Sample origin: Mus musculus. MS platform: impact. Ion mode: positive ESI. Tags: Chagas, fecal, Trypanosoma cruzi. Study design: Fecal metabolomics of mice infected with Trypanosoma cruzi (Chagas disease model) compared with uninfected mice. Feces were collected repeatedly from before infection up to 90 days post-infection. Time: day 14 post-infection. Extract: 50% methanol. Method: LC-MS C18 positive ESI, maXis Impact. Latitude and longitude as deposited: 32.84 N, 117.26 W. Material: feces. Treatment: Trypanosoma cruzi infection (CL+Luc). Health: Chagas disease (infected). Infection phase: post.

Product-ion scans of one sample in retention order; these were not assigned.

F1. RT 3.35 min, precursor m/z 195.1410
ions <- data.frame(mzs = c(77.0421, 79.0599, 81.0751, 83.0536, 91.0595, 93.0744, 95.0533, 97.0704, 105.0495, 105.0739, 107.0539, 107.0898, 118.0469, 133.1050, 135.0460, 135.1208, 136.1244, 149.1359),
  intensities = c(3, 16, 6, 4, 12, 29, 5, 4, 9, 8, 5, 16, 3, 16, 9, 100, 6, 3))

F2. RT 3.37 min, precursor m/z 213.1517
ions <- data.frame(mzs = c(77.0431, 79.0590, 81.0753, 83.0545, 91.0591, 93.0747, 95.0534, 97.0685, 105.0493, 105.0733, 107.0897, 133.1048, 135.1208, 136.1249, 149.1373, 153.1301, 159.1207, 177.1300),
  intensities = c(3, 22, 4, 5, 12, 36, 4, 4, 7, 5, 20, 17, 100, 8, 6, 3, 3, 3))

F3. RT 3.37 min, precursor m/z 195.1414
ions <- data.frame(mzs = c(79.0593, 81.0750, 83.0536, 91.0594, 93.0750, 95.0540, 103.0587, 105.0483, 105.0733, 107.0553, 107.0892, 117.0737, 118.0445, 133.0702, 133.1044, 135.0486, 135.1203, 136.1273),
  intensities = c(21, 8, 10, 13, 40, 9, 8, 9, 19, 12, 29, 7, 8, 10, 6, 16, 100, 7))

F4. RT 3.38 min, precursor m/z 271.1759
ions <- data.frame(mzs = c(84.0864, 107.0541, 107.0891, 112.1170, 113.0756, 119.0887, 121.0686, 131.0914, 135.0476, 135.0859, 148.0552, 150.0714, 151.0775, 155.1217, 163.0778, 165.0932, 191.0740, 206.1187),
  intensities = c(21, 100, 9, 32, 15, 9, 10, 10, 26, 10, 11, 70, 9, 52, 25, 23, 40, 9))

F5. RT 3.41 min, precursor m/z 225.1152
ions <- data.frame(mzs = c(84.0859, 91.0592, 105.0746, 107.0530, 107.0908, 117.0744, 119.0894, 121.0681, 133.1039, 134.0635, 135.0679, 137.0999, 145.0505, 149.1001, 162.0587, 163.0617, 164.0646, 167.0763),
  intensities = c(9, 16, 6, 10, 6, 7, 33, 6, 14, 7, 14, 18, 17, 7, 51, 100, 8, 6))

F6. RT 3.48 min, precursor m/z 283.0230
ions <- data.frame(mzs = c(86.0111, 92.0545, 108.0488, 130.0212, 132.0154, 134.0100, 152.0203, 153.0234, 154.0163, 156.0151, 164.0199, 179.0308),
  intensities = c(7, 7, 11, 1, 15, 1, 100, 7, 4, 9, 1, 1))

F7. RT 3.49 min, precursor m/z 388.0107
ions <- data.frame(mzs = c(98.1023, 108.0165, 126.0253, 171.1534, 177.0148, 193.9769, 199.1460, 212.0076, 235.0024, 236.0065, 236.9995, 319.1742, 386.2208, 388.0105),
  intensities = c(1, 2, 8, 1, 6, 2, 2, 4, 100, 17, 6, 6, 1, 25))

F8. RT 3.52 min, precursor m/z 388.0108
ions <- data.frame(mzs = c(86.1019, 98.1012, 119.0901, 126.0260, 165.0942, 177.0143, 177.0585, 193.9763, 199.1470, 212.0067, 235.0020, 236.0065, 236.9985, 238.0054, 319.1743, 385.2197, 386.2182, 388.0102),
  intensities = c(1, 2, 2, 8, 1, 6, 2, 2, 2, 3, 100, 19, 9, 1, 13, 2, 3, 23))

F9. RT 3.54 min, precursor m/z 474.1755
ions <- data.frame(mzs = c(107.0530, 137.0638, 205.1367, 206.1210, 207.1235, 235.1476, 236.1311, 237.1319, 250.1471, 276.2081, 277.1932, 294.2192, 306.2219, 307.2033, 455.2541, 472.1482, 472.2813, 474.1756),
  intensities = c(2, 4, 2, 18, 2, 4, 21, 2, 3, 2, 4, 2, 3, 4, 6, 4, 16, 100))

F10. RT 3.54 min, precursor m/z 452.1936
ions <- data.frame(mzs = c(126.0951, 148.0076, 149.0645, 157.9911, 180.1047, 188.0368, 215.1267, 239.1784, 260.0587, 273.1703, 299.1851, 300.1876, 318.1000, 376.1371, 412.1089, 427.1981, 445.2096, 452.1926),
  intensities = c(4, 5, 4, 9, 5, 14, 14, 10, 20, 21, 59, 11, 5, 6, 4, 5, 3, 100))

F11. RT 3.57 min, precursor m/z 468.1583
ions <- data.frame(mzs = c(107.0534, 116.0762, 137.0635, 147.0476, 156.0823, 162.0805, 177.0562, 206.1204, 236.1304, 249.1051, 250.1486, 294.2209, 324.2344, 352.0767, 410.1157, 443.9675, 455.2533, 468.1577),
  intensities = c(2, 2, 3, 2, 2, 2, 5, 16, 8, 2, 3, 2, 2, 2, 2, 5, 5, 100))

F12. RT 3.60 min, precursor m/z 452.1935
ions <- data.frame(mzs = c(86.1008, 100.0795, 110.0737, 120.0857, 126.0956, 146.0850, 147.0868, 156.0714, 180.1039, 188.0394, 213.1633, 239.1785, 241.1560, 259.1671, 273.1693, 279.1753, 299.1861, 452.1919),
  intensities = c(11, 31, 3, 3, 10, 100, 11, 8, 3, 5, 7, 16, 6, 21, 3, 3, 14, 21))

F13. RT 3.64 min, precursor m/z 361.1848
ions <- data.frame(mzs = c(105.0756, 119.0899, 120.0858, 130.0889, 137.0643, 145.0678, 145.1042, 147.1200, 157.0983, 167.0744, 209.0868, 231.1210, 287.0457, 289.1643, 290.1674, 291.1683, 303.1781, 361.1841),
  intensities = c(2, 1, 2, 1, 3, 1, 1, 2, 1, 1, 1, 3, 1, 100, 13, 2, 3, 73))

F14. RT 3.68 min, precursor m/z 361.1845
ions <- data.frame(mzs = c(86.1027, 93.0751, 116.0732, 126.0254, 137.0645, 146.0627, 147.1192, 149.0640, 149.0991, 159.1211, 161.1373, 185.1345, 289.1644, 290.1683, 291.1708, 303.1786, 323.1534, 361.1849),
  intensities = c(2, 2, 2, 3, 4, 2, 4, 2, 2, 4, 2, 2, 100, 16, 2, 2, 2, 74))

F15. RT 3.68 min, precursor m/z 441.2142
ions <- data.frame(mzs = c(98.0649, 140.0871, 147.0476, 157.1115, 177.0586, 201.0590, 204.1051, 205.1085, 206.1209, 223.0790, 225.0933, 256.0615, 267.1022, 285.1126, 292.2025, 323.0933, 439.1938, 441.2143),
  intensities = c(27, 12, 78, 23, 13, 21, 48, 13, 35, 12, 66, 15, 24, 31, 17, 29, 16, 100))

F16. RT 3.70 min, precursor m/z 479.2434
ions <- data.frame(mzs = c(86.1013, 116.0749, 120.0848, 126.0260, 142.1265, 147.1204, 175.1153, 187.1474, 188.1498, 193.1250, 215.1419, 216.1446, 263.1420, 264.1444, 354.2310, 355.2338, 407.2282, 479.2439),
  intensities = c(5, 29, 39, 5, 4, 5, 6, 100, 11, 7, 30, 4, 34, 5, 13, 3, 3, 20))

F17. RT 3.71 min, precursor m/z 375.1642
ions <- data.frame(mzs = c(84.0855, 86.1012, 110.0742, 116.0733, 120.0858, 147.1201, 151.1151, 159.0942, 159.1207, 162.0558, 166.0893, 188.0712, 217.1348, 289.1560, 303.1443, 304.1457, 334.1004, 375.1648),
  intensities = c(5, 7, 6, 5, 12, 8, 6, 6, 5, 5, 8, 5, 6, 5, 100, 11, 6, 66))

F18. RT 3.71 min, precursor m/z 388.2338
ions <- data.frame(mzs = c(120.0844, 121.1052, 126.0266, 133.1056, 137.1366, 148.0075, 181.9809, 189.0134, 194.0554, 232.9883, 235.0009, 260.9800, 278.9908, 279.9928, 344.2416, 372.1869, 386.1851, 388.2328),
  intensities = c(15, 10, 15, 9, 16, 11, 13, 10, 10, 14, 33, 18, 100, 12, 12, 11, 15, 15))

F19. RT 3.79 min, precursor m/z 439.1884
ions <- data.frame(mzs = c(72.0878, 126.0268, 137.0640, 157.1096, 201.0583, 225.0929, 265.0850, 288.1250, 291.0679, 323.0915, 348.1214, 351.0884, 367.0843, 380.1128, 422.1623, 423.1644, 437.2359, 439.1940),
  intensities = c(17, 17, 100, 24, 38, 21, 22, 19, 21, 35, 19, 18, 16, 20, 76, 25, 23, 35))

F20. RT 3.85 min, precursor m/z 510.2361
ions <- data.frame(mzs = c(148.0089, 157.9914, 188.0389, 202.0181, 215.1290, 260.0593, 273.1703, 286.0726, 318.0998, 331.2097, 332.2148, 357.2269, 358.2312, 376.1422, 394.1491, 434.1826, 452.1959, 510.2343),
  intensities = c(3, 6, 11, 3, 14, 17, 20, 3, 7, 19, 3, 40, 11, 12, 4, 12, 3, 100))

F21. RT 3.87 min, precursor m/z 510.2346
ions <- data.frame(mzs = c(148.0084, 157.9925, 180.1042, 184.0778, 188.0383, 215.1295, 260.0602, 273.1699, 274.1751, 286.0755, 318.1000, 328.1219, 331.2116, 357.2266, 358.2291, 376.1396, 434.1843, 510.2352),
  intensities = c(5, 13, 4, 4, 13, 16, 20, 25, 4, 6, 6, 5, 17, 49, 10, 12, 14, 100))

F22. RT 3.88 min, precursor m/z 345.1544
ions <- data.frame(mzs = c(107.0910, 145.1032, 147.1219, 159.1205, 166.0925, 173.1349, 175.1153, 183.0592, 230.0455, 253.1969, 273.1335, 274.1364, 283.0992, 287.1504, 299.1079, 309.0882, 327.1036, 345.1541),
  intensities = c(3, 4, 3, 3, 6, 3, 3, 4, 4, 3, 92, 9, 4, 11, 4, 6, 4, 100))

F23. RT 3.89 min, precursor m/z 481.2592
ions <- data.frame(mzs = c(85.0336, 110.0752, 120.0839, 126.0264, 144.1043, 149.1361, 156.0797, 167.1466, 180.1047, 187.1487, 231.1624, 269.1792, 302.1453, 355.2610, 356.2453, 357.2477, 479.2851, 481.2578),
  intensities = c(35, 13, 12, 55, 13, 24, 18, 22, 16, 12, 38, 22, 21, 17, 98, 29, 28, 100))

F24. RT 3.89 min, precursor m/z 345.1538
ions <- data.frame(mzs = c(131.0901, 137.0645, 147.1200, 161.0992, 161.1349, 166.0895, 184.0999, 215.0920, 215.1278, 228.0541, 273.1339, 274.1366, 281.0978, 287.1511, 299.1034, 309.0905, 327.0978, 345.1538),
  intensities = c(5, 4, 4, 3, 4, 6, 4, 4, 7, 4, 100, 7, 5, 11, 4, 7, 5, 95))

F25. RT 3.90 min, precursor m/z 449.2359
ions <- data.frame(mzs = c(116.0755, 119.0882, 120.0853, 130.0710, 137.0645, 159.1206, 166.0921, 171.1183, 180.1065, 295.1220, 325.1299, 377.2157, 378.2206, 379.2187, 427.2029, 447.2280, 447.2864, 449.2372),
  intensities = c(5, 4, 7, 5, 4, 4, 5, 5, 4, 4, 3, 100, 16, 4, 6, 4, 4, 98))

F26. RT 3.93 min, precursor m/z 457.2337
ions <- data.frame(mzs = c(107.0536, 125.1119, 126.0956, 134.0650, 136.0448, 143.1218, 144.1056, 149.0645, 180.1072, 206.1207, 207.1250, 229.1561, 281.0092, 291.1723, 292.1573, 293.1567, 309.1833, 310.1856),
  intensities = c(16, 6, 27, 4, 5, 11, 26, 5, 3, 100, 16, 4, 5, 16, 24, 4, 43, 10))

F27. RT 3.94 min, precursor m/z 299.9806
ions <- data.frame(mzs = c(177.0146, 178.0159, 189.9668, 193.9747, 203.0303, 207.9768, 225.9869, 226.9888, 235.0018, 236.0063, 237.0002, 243.9976, 245.0008, 245.9934, 262.0073, 281.0068, 283.9756, 292.9726),
  intensities = c(43, 5, 28, 32, 6, 52, 75, 6, 100, 15, 7, 76, 8, 4, 5, 27, 5, 4))

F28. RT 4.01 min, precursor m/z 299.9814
ions <- data.frame(mzs = c(150.0054, 177.0149, 189.9673, 193.9765, 196.0094, 203.0318, 207.9767, 225.9871, 226.9873, 227.9864, 235.0020, 236.0068, 237.0000, 243.9981, 245.0007, 262.0075, 281.0078, 283.9747),
  intensities = c(4, 45, 31, 35, 13, 7, 55, 62, 5, 5, 100, 18, 9, 71, 5, 5, 23, 4))

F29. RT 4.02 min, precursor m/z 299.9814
ions <- data.frame(mzs = c(177.0151, 178.0172, 189.9671, 193.9764, 194.9782, 196.0081, 203.0302, 207.9777, 225.9872, 226.9893, 235.0021, 236.0052, 236.9988, 243.9983, 245.0010, 281.0068, 281.0829, 283.9746),
  intensities = c(45, 6, 28, 35, 5, 9, 6, 50, 64, 5, 100, 15, 7, 61, 6, 21, 6, 5))

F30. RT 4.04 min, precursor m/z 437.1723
ions <- data.frame(mzs = c(177.0121, 207.9780, 225.9808, 235.0020, 243.9961, 281.0072, 282.0085, 283.0056, 348.0878, 362.1825, 366.0966, 378.0985, 379.1030, 420.1468, 421.1516, 434.2129, 435.1959, 437.1736),
  intensities = c(9, 11, 7, 33, 7, 40, 7, 5, 5, 6, 9, 100, 24, 39, 11, 8, 9, 13))

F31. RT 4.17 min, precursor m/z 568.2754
ions <- data.frame(mzs = c(157.9921, 188.0404, 215.1296, 260.0613, 273.1707, 318.1003, 331.2139, 376.1408, 389.2522, 394.1499, 415.2673, 416.2708, 434.1853, 452.1974, 462.2645, 492.2267, 536.2363, 568.2768),
  intensities = c(7, 8, 8, 15, 27, 9, 15, 21, 12, 7, 25, 7, 17, 7, 9, 8, 15, 100))

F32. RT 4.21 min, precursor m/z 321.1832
ions <- data.frame(mzs = c(83.0900, 108.0850, 109.0875, 122.1004, 126.0958, 134.0647, 136.0795, 137.0837, 148.0796, 150.0955, 151.0998, 166.0901, 168.1057, 176.0742, 178.0896, 194.0848, 196.1003, 233.1675),
  intensities = c(16, 85, 11, 8, 27, 13, 92, 11, 54, 100, 12, 35, 83, 9, 51, 30, 28, 9))

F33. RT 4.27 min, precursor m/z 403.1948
ions <- data.frame(mzs = c(109.1055, 131.0884, 135.0833, 159.1194, 167.0744, 169.1052, 175.1113, 213.1652, 273.1302, 273.1709, 274.1719, 331.1256, 331.1741, 332.1762, 333.1800, 345.1908, 357.1617, 403.1954),
  intensities = c(2, 1, 2, 2, 2, 2, 1, 2, 2, 10, 2, 3, 100, 18, 3, 11, 2, 88))

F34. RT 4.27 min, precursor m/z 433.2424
ions <- data.frame(mzs = c(95.0888, 126.0258, 133.1071, 145.1044, 147.1228, 149.1359, 229.0786, 247.0873, 253.1961, 303.1857, 333.1752, 351.1853, 352.1907, 361.2211, 362.2245, 363.2272, 369.1957, 433.2419),
  intensities = c(1, 1, 2, 1, 1, 2, 1, 3, 1, 2, 2, 4, 1, 93, 19, 3, 2, 100))

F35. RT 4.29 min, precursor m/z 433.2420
ions <- data.frame(mzs = c(107.0893, 133.1061, 229.0793, 247.0877, 303.1805, 333.1774, 351.1878, 353.2427, 361.2213, 362.2246, 363.2277, 369.1974, 375.2363, 433.2417),
  intensities = c(1, 1, 2, 2, 1, 1, 2, 1, 100, 22, 3, 1, 2, 87))

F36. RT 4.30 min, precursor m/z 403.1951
ions <- data.frame(mzs = c(109.0705, 133.1023, 137.0638, 145.1060, 151.0803, 159.1212, 273.1694, 274.1731, 311.0920, 331.1140, 331.1739, 332.1779, 333.1817, 345.1904, 346.1935, 387.2453, 401.2993, 403.1952),
  intensities = c(2, 1, 2, 2, 1, 2, 8, 1, 1, 2, 100, 17, 2, 11, 2, 1, 1, 93))

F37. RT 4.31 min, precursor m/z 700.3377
ions <- data.frame(mzs = c(180.1051, 301.1577, 408.1602, 410.1761, 450.1700, 451.1753, 452.1788, 536.2350, 573.2338, 574.2443, 575.2531, 576.2591, 577.2658, 578.2720, 656.1855, 657.1921, 698.3221, 700.3384),
  intensities = c(6, 12, 8, 5, 99, 71, 18, 7, 18, 17, 31, 23, 16, 5, 12, 6, 63, 100))

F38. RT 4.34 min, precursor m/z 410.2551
ions <- data.frame(mzs = c(85.0335, 123.0481, 124.0514, 144.1064, 145.0323, 145.1061, 147.0471, 149.0632, 163.0795, 177.0570, 221.1556, 249.1516, 250.1533, 267.1598, 351.1828, 352.1907, 393.2261, 410.2549),
  intensities = c(59, 83, 14, 20, 12, 7, 22, 19, 16, 29, 19, 86, 14, 9, 24, 6, 7, 100))

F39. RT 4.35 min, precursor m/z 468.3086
ions <- data.frame(mzs = c(95.0639, 107.0893, 109.1031, 110.0757, 111.0789, 131.0757, 156.0807, 157.0836, 159.1184, 180.1058, 195.1411, 345.1819, 347.1586, 385.0395, 422.3026, 423.3023, 466.2903, 468.3080),
  intensities = c(2, 2, 2, 56, 4, 4, 100, 9, 2, 10, 2, 2, 3, 5, 12, 6, 8, 63))

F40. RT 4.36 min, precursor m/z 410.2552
ions <- data.frame(mzs = c(85.0328, 123.0475, 145.0325, 147.0478, 149.0637, 177.0568, 221.1550, 249.1518, 250.1554, 327.0601, 351.1783, 369.0668, 370.0704, 387.0776, 388.0768, 393.2286, 408.2791, 410.2524),
  intensities = c(40, 46, 19, 56, 12, 51, 16, 40, 16, 12, 12, 93, 19, 100, 24, 21, 17, 59))

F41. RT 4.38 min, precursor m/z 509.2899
ions <- data.frame(mzs = c(85.0333, 126.0257, 144.1060, 177.1665, 180.1048, 195.1769, 241.1826, 259.1925, 297.2094, 325.2029, 330.1762, 343.2142, 348.1867, 383.2925, 384.2764, 385.2797, 507.2775, 509.2900),
  intensities = c(21, 33, 12, 7, 6, 9, 6, 24, 11, 5, 15, 4, 8, 13, 79, 20, 4, 100))

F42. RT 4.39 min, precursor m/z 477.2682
ions <- data.frame(mzs = c(85.0331, 95.0896, 107.0899, 144.1064, 147.1203, 180.1048, 333.1750, 347.2066, 351.1862, 369.1981, 405.2477, 406.2514, 407.2581, 419.2648, 433.1618, 451.1677, 475.2763, 477.2684),
  intensities = c(3, 1, 1, 2, 2, 2, 1, 2, 3, 2, 73, 17, 2, 1, 1, 2, 1, 100))

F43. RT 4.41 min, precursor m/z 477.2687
ions <- data.frame(mzs = c(85.0327, 126.0284, 147.1202, 156.0816, 159.1197, 263.1390, 333.1728, 347.2050, 351.1866, 369.1993, 399.1241, 405.2473, 406.2505, 407.2538, 419.2634, 451.1674, 475.2826, 477.2686),
  intensities = c(2, 2, 2, 1, 2, 2, 2, 2, 5, 4, 2, 67, 17, 2, 3, 2, 2, 100))

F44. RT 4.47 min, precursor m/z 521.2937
ions <- data.frame(mzs = c(110.0751, 137.0999, 145.1032, 161.1373, 189.1284, 235.1723, 343.1619, 344.1711, 391.2337, 396.2762, 397.2786, 449.2734, 450.2800, 451.2736, 477.1187, 519.2942, 519.3298, 521.2949),
  intensities = c(1, 2, 1, 2, 1, 2, 1, 1, 2, 5, 1, 45, 10, 2, 2, 3, 3, 100))

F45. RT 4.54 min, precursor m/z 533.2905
ions <- data.frame(mzs = c(85.0330, 121.1054, 126.0262, 131.0894, 144.1061, 145.1064, 149.0994, 162.1166, 211.1504, 229.1620, 247.1716, 372.1855, 407.2912, 408.2762, 409.2801, 531.2921, 531.3242, 533.2908),
  intensities = c(13, 5, 33, 5, 16, 8, 6, 7, 7, 7, 26, 9, 16, 66, 16, 6, 6, 100))

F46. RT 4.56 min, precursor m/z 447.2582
ions <- data.frame(mzs = c(95.0893, 110.0749, 124.0804, 134.0309, 136.0657, 140.1117, 145.1041, 156.0811, 159.1213, 161.1378, 223.1374, 253.1953, 271.2065, 351.1881, 375.2375, 376.2403, 377.2413, 447.2577),
  intensities = c(2, 3, 4, 2, 3, 2, 3, 3, 3, 2, 2, 3, 2, 2, 100, 23, 5, 93))

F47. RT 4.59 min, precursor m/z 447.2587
ions <- data.frame(mzs = c(107.0906, 110.0739, 124.0808, 136.0661, 140.1115, 145.1052, 156.0806, 159.1202, 171.1197, 253.1959, 269.1914, 271.2077, 317.1951, 375.2368, 376.2402, 377.2435, 445.2648, 447.2585),
  intensities = c(3, 3, 3, 3, 3, 3, 3, 4, 2, 5, 2, 4, 3, 100, 24, 4, 5, 99))

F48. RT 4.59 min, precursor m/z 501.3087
ions <- data.frame(mzs = c(86.1024, 98.1008, 116.0749, 132.0847, 134.1002, 156.0807, 217.1735, 218.1769, 229.1585, 245.1676, 246.1709, 273.1625, 274.1653, 337.2551, 345.1459, 363.1563, 498.3210, 499.3175),
  intensities = c(8, 25, 15, 13, 12, 4, 53, 10, 10, 100, 17, 61, 10, 4, 10, 6, 7, 3))

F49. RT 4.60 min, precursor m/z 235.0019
ions <- data.frame(mzs = c(81.0752, 97.0151, 125.0087, 164.0192, 166.0161, 177.0161, 191.0328, 203.0322, 207.9923, 235.0021),
  intensities = c(2, 4, 3, 11, 2, 4, 6, 2, 4, 100))

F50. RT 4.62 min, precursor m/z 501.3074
ions <- data.frame(mzs = c(86.1004, 98.1013, 116.0744, 126.0270, 132.0845, 134.1004, 217.1733, 218.1758, 229.1577, 245.1676, 246.1700, 273.1624, 274.1665, 317.0673, 337.2543, 463.2710, 498.3143, 499.3221),
  intensities = c(8, 34, 27, 10, 19, 18, 53, 14, 9, 100, 18, 59, 11, 25, 9, 8, 8, 8))

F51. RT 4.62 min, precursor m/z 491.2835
ions <- data.frame(mzs = c(109.1060, 130.0919, 149.1001, 157.1048, 189.1309, 209.1360, 330.2077, 333.1761, 349.1730, 351.1858, 369.1985, 419.2622, 420.2663, 421.2734, 489.2474, 489.2802, 489.3241, 491.2830),
  intensities = c(2, 2, 3, 2, 2, 2, 2, 2, 2, 5, 4, 72, 19, 2, 3, 2, 4, 100))

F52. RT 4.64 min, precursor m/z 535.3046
ions <- data.frame(mzs = c(85.0336, 121.1050, 126.0255, 133.1048, 135.1207, 137.1003, 144.1058, 147.1210, 213.1659, 231.1765, 249.1870, 250.1908, 351.2184, 374.2020, 409.3074, 410.2916, 411.2942, 535.3051),
  intensities = c(7, 7, 29, 5, 4, 7, 11, 5, 6, 5, 28, 5, 6, 6, 12, 71, 22, 100))

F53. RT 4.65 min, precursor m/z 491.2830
ions <- data.frame(mzs = c(109.1057, 133.1059, 149.0995, 159.1219, 180.1037, 189.1311, 287.1659, 351.1834, 367.1299, 368.1349, 369.1453, 369.1931, 419.2624, 420.2655, 421.2672, 433.2803, 489.3150, 491.2832),
  intensities = c(1, 1, 3, 2, 2, 1, 2, 3, 11, 5, 2, 3, 67, 18, 2, 2, 2, 100))

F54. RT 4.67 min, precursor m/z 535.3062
ions <- data.frame(mzs = c(85.0335, 121.1053, 126.0257, 133.1051, 135.1202, 144.1057, 147.1210, 213.1673, 231.1769, 249.1873, 250.1907, 351.2174, 374.2014, 409.3077, 410.2923, 411.2955, 463.2882, 535.3061),
  intensities = c(11, 8, 29, 5, 4, 11, 6, 7, 5, 29, 5, 4, 5, 10, 65, 19, 11, 100))

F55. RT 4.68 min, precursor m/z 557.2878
ions <- data.frame(mzs = c(137.0635, 144.1055, 148.0075, 192.1043, 288.1959, 305.1903, 372.2130, 373.1998, 374.2009, 396.1834, 428.2107, 432.2762, 433.2822, 498.2150, 499.2201, 554.2491, 555.2427, 557.2872),
  intensities = c(5, 13, 86, 17, 16, 8, 6, 31, 5, 18, 17, 13, 5, 35, 8, 9, 7, 100))

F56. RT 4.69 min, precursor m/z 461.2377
ions <- data.frame(mzs = c(120.0860, 133.1047, 144.1049, 147.1218, 148.0647, 159.1212, 180.1059, 228.0506, 315.0847, 331.1803, 331.2104, 335.1945, 389.2153, 390.2197, 403.2330, 444.2101, 459.2684, 461.2377),
  intensities = c(4, 5, 6, 4, 5, 3, 3, 15, 4, 5, 12, 4, 82, 17, 9, 7, 6, 100))

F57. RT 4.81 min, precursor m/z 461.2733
ions <- data.frame(mzs = c(331.2122, 389.2524, 390.2562, 391.2592, 461.2730),
  intensities = c(2, 100, 25, 3, 100))

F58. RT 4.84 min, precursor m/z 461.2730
ions <- data.frame(mzs = c(331.2113, 389.2521, 390.2555, 391.2591, 461.2730),
  intensities = c(2, 100, 23, 3, 96))

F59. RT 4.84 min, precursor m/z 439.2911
ions <- data.frame(mzs = c(85.0334, 103.0792, 123.0480, 124.0503, 131.0741, 137.0631, 144.0489, 144.1053, 157.1046, 163.0782, 249.1868, 277.1817, 278.1861, 311.1412, 379.2112, 382.3196, 437.2487, 439.2895),
  intensities = c(54, 22, 100, 6, 99, 13, 23, 13, 8, 15, 20, 72, 20, 7, 17, 6, 6, 32))

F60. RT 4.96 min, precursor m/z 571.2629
ions <- data.frame(mzs = c(411.2233, 429.2350, 430.2374, 447.2437, 471.3103, 472.3146, 473.2989, 509.1875, 522.2819, 527.2004, 528.2061, 535.2403, 545.2099, 551.2342, 553.2529, 554.2578, 569.2475, 571.2628),
  intensities = c(7, 6, 3, 6, 13, 4, 3, 4, 6, 9, 4, 8, 4, 3, 29, 10, 18, 100))

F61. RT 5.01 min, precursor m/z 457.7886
ions <- data.frame(mzs = c(109.1049, 131.0742, 133.1052, 145.1044, 147.1208, 149.0993, 157.1049, 159.1207, 189.1299, 355.2678, 389.2530, 390.2572, 409.1881, 427.1962, 431.2627, 445.2047, 447.2447, 455.3344),
  intensities = c(7, 10, 6, 7, 6, 41, 7, 12, 6, 17, 100, 10, 6, 6, 11, 6, 7, 7))

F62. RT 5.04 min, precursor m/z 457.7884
ions <- data.frame(mzs = c(107.0892, 131.0752, 135.1203, 137.0997, 145.1055, 147.1221, 149.0996, 150.1033, 159.1214, 161.1381, 203.1496, 355.2644, 389.2536, 390.2580, 427.1945, 431.2675, 447.2453, 455.2523),
  intensities = c(9, 13, 10, 8, 11, 14, 64, 9, 18, 8, 9, 23, 100, 13, 11, 11, 10, 9))

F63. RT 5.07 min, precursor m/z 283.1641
ions <- data.frame(mzs = c(105.0743, 119.0901, 145.1047, 159.1213, 161.1367, 177.0170, 187.1112, 196.1141, 197.1126, 200.1183, 203.1045, 206.1178, 215.1230, 224.1289, 233.1337, 235.0031, 269.1098, 271.1257),
  intensities = c(17, 11, 12, 27, 12, 14, 20, 17, 16, 28, 13, 44, 63, 100, 23, 30, 12, 13))

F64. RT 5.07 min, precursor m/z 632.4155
ions <- data.frame(mzs = c(131.0743, 147.1203, 159.1200, 337.2578, 355.2651, 356.2678, 373.2755, 374.2799, 429.2317, 447.2439, 448.2468, 465.2545, 466.2574, 481.2474, 483.2653, 536.2369, 565.3510, 632.4142),
  intensities = c(29, 9, 10, 15, 100, 19, 37, 12, 15, 59, 13, 66, 23, 12, 14, 16, 9, 71))

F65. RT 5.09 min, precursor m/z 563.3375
ions <- data.frame(mzs = c(85.0334, 121.1058, 126.0259, 135.1199, 144.1061, 162.1165, 259.2078, 277.2193, 278.2217, 361.2422, 379.2513, 384.2214, 402.2328, 437.3384, 438.3242, 439.3269, 561.3366, 563.3375),
  intensities = c(7, 6, 23, 5, 9, 4, 3, 21, 4, 5, 6, 3, 5, 12, 64, 20, 4, 100))

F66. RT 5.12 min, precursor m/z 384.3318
ions <- data.frame(mzs = c(72.0862, 93.0741, 95.0904, 105.0744, 107.0901, 109.1051, 119.0900, 121.1045, 133.1043, 147.1199, 149.1357, 175.1511, 330.2832, 348.2919, 349.2947, 350.2992, 365.3175, 366.3224),
  intensities = c(18, 6, 6, 6, 6, 5, 4, 7, 8, 6, 5, 5, 7, 100, 27, 5, 49, 16))

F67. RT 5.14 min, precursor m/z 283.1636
ions <- data.frame(mzs = c(95.0892, 105.0736, 119.0895, 159.1215, 177.0145, 187.1083, 191.1116, 196.0997, 197.1082, 200.1190, 203.1045, 206.1176, 215.1230, 224.1279, 232.1257, 233.1337, 235.0021, 271.1247),
  intensities = c(12, 11, 14, 14, 14, 13, 12, 15, 12, 16, 11, 41, 67, 100, 14, 41, 37, 11))

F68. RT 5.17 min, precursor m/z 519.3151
ions <- data.frame(mzs = c(328.2066, 389.2535, 447.2945, 448.2980, 449.2994, 517.3511, 519.3155),
  intensities = c(1, 1, 59, 15, 2, 3, 100))

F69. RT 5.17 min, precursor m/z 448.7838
ions <- data.frame(mzs = c(133.1046, 145.1055, 147.1199, 159.1207, 161.1366, 173.1357, 195.1404, 337.2554, 355.2652, 356.2675, 373.2755, 410.2592, 411.2228, 429.2324, 430.2352, 446.2802, 446.7835, 447.2434),
  intensities = c(7, 7, 6, 13, 10, 5, 5, 7, 29, 5, 5, 5, 9, 31, 9, 10, 5, 100))

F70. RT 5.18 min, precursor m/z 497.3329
ions <- data.frame(mzs = c(103.0799, 121.1048, 131.0742, 132.0773, 135.1213, 145.1057, 149.0996, 150.1029, 159.1215, 175.1152, 175.1369, 189.1304, 199.1519, 203.1464, 355.2628, 435.2537, 447.2463, 465.2561),
  intensities = c(22, 6, 100, 8, 7, 7, 76, 9, 9, 7, 6, 30, 6, 9, 7, 6, 8, 6))

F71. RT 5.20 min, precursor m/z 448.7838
ions <- data.frame(mzs = c(124.0799, 133.1048, 135.1209, 140.1112, 145.1053, 147.1211, 159.1203, 161.1362, 253.1925, 355.2645, 356.2684, 373.2759, 410.2621, 411.2215, 429.2331, 430.2374, 446.2751, 447.2437),
  intensities = c(16, 6, 8, 6, 7, 15, 17, 10, 6, 34, 11, 7, 6, 13, 34, 9, 12, 100))

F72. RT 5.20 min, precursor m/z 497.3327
ions <- data.frame(mzs = c(85.0703, 103.0791, 131.0742, 132.0761, 135.0858, 135.1213, 145.1051, 147.1190, 149.0992, 159.1220, 175.1484, 189.1316, 190.1348, 317.0639, 337.2553, 355.2670, 447.2450, 466.2625),
  intensities = c(5, 22, 100, 5, 5, 7, 6, 8, 33, 9, 5, 17, 7, 7, 5, 8, 6, 5))

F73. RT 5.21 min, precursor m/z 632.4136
ions <- data.frame(mzs = c(159.1214, 337.2532, 355.2645, 356.2686, 373.2737, 391.2845, 419.2659, 429.2332, 446.2808, 447.2433, 448.2491, 465.2543, 466.2556, 483.2630, 536.2340, 614.4027, 623.9100, 632.4138),
  intensities = c(7, 9, 58, 17, 13, 6, 6, 13, 5, 38, 11, 23, 10, 10, 6, 7, 6, 100))

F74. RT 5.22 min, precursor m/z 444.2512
ions <- data.frame(mzs = c(107.0890, 122.0645, 124.0794, 138.0949, 139.0983, 140.1109, 145.1047, 147.1199, 149.0997, 159.1204, 161.1372, 207.1526, 235.1464, 251.1782, 252.1824, 279.1722, 429.2330, 444.2502),
  intensities = c(6, 27, 12, 100, 13, 16, 6, 8, 6, 8, 6, 18, 10, 48, 10, 10, 10, 20))
